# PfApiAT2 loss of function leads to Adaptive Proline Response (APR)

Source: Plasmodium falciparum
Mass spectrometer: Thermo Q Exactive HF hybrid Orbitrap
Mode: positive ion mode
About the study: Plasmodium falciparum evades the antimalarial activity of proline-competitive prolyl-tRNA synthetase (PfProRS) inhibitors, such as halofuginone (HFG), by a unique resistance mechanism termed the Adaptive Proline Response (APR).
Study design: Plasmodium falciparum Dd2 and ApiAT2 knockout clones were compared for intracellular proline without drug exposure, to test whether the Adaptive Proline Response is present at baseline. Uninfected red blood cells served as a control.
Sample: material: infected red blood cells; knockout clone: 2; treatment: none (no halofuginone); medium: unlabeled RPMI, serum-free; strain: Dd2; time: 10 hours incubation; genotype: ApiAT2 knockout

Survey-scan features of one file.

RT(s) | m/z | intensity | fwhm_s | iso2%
297 | 623.502 | 2.2e6 | 4 | -
297 | 651.534 | 2.0e6 | 4 | -
297 | 589.519 | 2.0e6 | 4 | -
297 | 749.531 | 2.0e6 | 4 | 12
297 | 771.515 | 1.7e6 | 4 | -
297 | 563.503 | 1.6e6 | 3 | -
297 | 598.491 | 1.6e6 | 4 | -
297 | 747.516 | 1.1e6 | 4 | -
297 | 789.547 | 7.1e5 | 4 | -
297 | 571.472 | 3.4e5 | 4 | -
298 | 591.535 | 1.9e6 | 4 | -
298 | 773.531 | 1.7e6 | 4 | -
298 | 764.542 | 1.7e6 | 4 | -
298 | 767.561 | 1.6e6 | 4 | -
298 | 791.562 | 1.5e6 | 4 | -
298 | 653.550 | 1.4e6 | 4 | -
298 | 794.588 | 1.3e6 | 4 | 13
298 | 550.491 | 8.6e5 | 3 | -
298 | 629.549 | 8.5e5 | 4 | 15
298 | 621.487 | 5.2e5 | 4 | -
298 | 778.560 | 3.9e5 | 4 | -
298 | 547.472 | 3.2e5 | 4 | -
298 | 561.487 | 2.8e5 | 3 | -
299 | 338.341 | 4.6e5 | 2 | -
299 | 493.388 | 3.7e5 | 3 | -
299 | 141.958 | 1.4e6 | 1 | -
299 | 182.985 | 1.3e6 | 1 | -
299 | 98.512 | 1.2e6 | 1 | -
299 | 172.956 | 9.0e5 | 1 | -
299 | 131.930 | 6.4e5 | 1 | -
299 | 110.020 | 4.3e5 | 1 | -
299 | 174.953 | 2.7e5 | 1 | -
299 | 171.007 | 3.5e5 | 3 | -
300 | 182.104 | 1.6e6 | 3 | -
300 | 752.213 | 8.5e5 | 3 | 14
300 | 159.027 | 7.8e5 | 4 | -
300 | 102.128 | 2.1e6 | 12 | -
301 | 614.180 | 2.0e6 | 6 | -
301 | 721.229 | 4.1e5 | 7 | -
301 | 467.373 | 3.2e5 | 3 | -
301 | 615.184 | 7.5e5 | 7 | -
302 | 698.213 | 2.5e6 | 6 | -
302 | 700.210 | 7.5e5 | 6 | -
303 | 711.200 | 2.1e6 | 5 | 40
303 | 669.179 | 2.1e6 | 7 | -
303 | 671.177 | 6.8e5 | 3 | -
303 | 269.088 | 4.8e5 | 5 | -
303 | 549.488 | 4.3e5 | 3 | 12
303 | 466.175 | 3.1e5 | 3 | -
303 | 573.358 | 2.9e5 | 5 | -
303 | 695.214 | 3.5e5 | 6 | -
304 | 699.207 | 1.9e6 | 6 | -
304 | 130.159 | 1.8e6 | 1 | -
304 | 652.151 | 8.4e5 | 5 | -
304 | 670.183 | 7.7e5 | 7 | -
304 | 150.055 | 3.7e5 | 3 | -
304 | 449.148 | 3.5e5 | 3 | -
305 | 214.100 | 2.8e5 | 9 | -
305 | 284.331 | 2.8e6 | 1 | -
305 | 130.159 | 1.5e6 | 3 | -
305 | 338.341 | 7.6e5 | 1 | -
305 | 651.145 | 5.7e5 | 20 | -
305 | 674.134 | 5.4e5 | 7 | 39
305 | 288.289 | 5.0e5 | 1 | -
305 | 638.571 | 4.2e5 | 1 | -
305 | 339.289 | 4.0e5 | 1 | -
305 | 202.216 | 4.0e5 | 1 | -
305 | 612.555 | 3.4e5 | 1 | -
305 | 336.316 | 3.4e5 | 1 | -
306 | 108.081 | 1.2e6 | 5 | -
307 | 335.313 | 2.2e6 | 1 | -
307 | 760.583 | 2.9e5 | 2 | -
307 | 499.313 | 3.8e5 | 5 | -
308 | 323.234 | 7.4e5 | 3 | -
308 | 483.376 | 4.5e5 | 6 | -
308 | 368.292 | 3.0e5 | 3 | -
309 | 268.104 | 1.3e6 | 7 | -
309 | 141.958 | 1.1e6 | 1 | -
309 | 98.512 | 1.1e6 | 1 | -
309 | 172.956 | 8.6e5 | 1 | -
309 | 104.107 | 7.5e5 | 1 | -
309 | 131.930 | 6.2e5 | 1 | -
309 | 159.969 | 4.6e5 | 1 | -
309 | 110.020 | 4.4e5 | 1 | -
309 | 113.964 | 4.1e5 | 1 | -
309 | 223.988 | 3.4e5 | 28 | -
311 | 230.140 | 1.9e6 | 25 | -
311 | 108.081 | 1.2e6 | 2 | -
311 | 118.065 | 1.0e6 | 11 | -
311 | 586.300 | 4.4e5 | 3 | -
313 | 163.133 | 1.5e6 | 12 | -
313 | 595.371 | 3.1e5 | 5 | -
313 | 108.081 | 1.2e6 | 5 | -
314 | 300.201 | 7.4e5 | 8 | -
314 | 137.046 | 2.6e6 | 5 | -
314 | 283.175 | 8.1e5 | 8 | -
314 | 338.341 | 4.2e5 | 1 | -
314 | 305.157 | 4.0e5 | 8 | -
314 | 144.982 | 3.6e5 | 19 | -
314 | 669.179 | 2.9e5 | 1 | 37
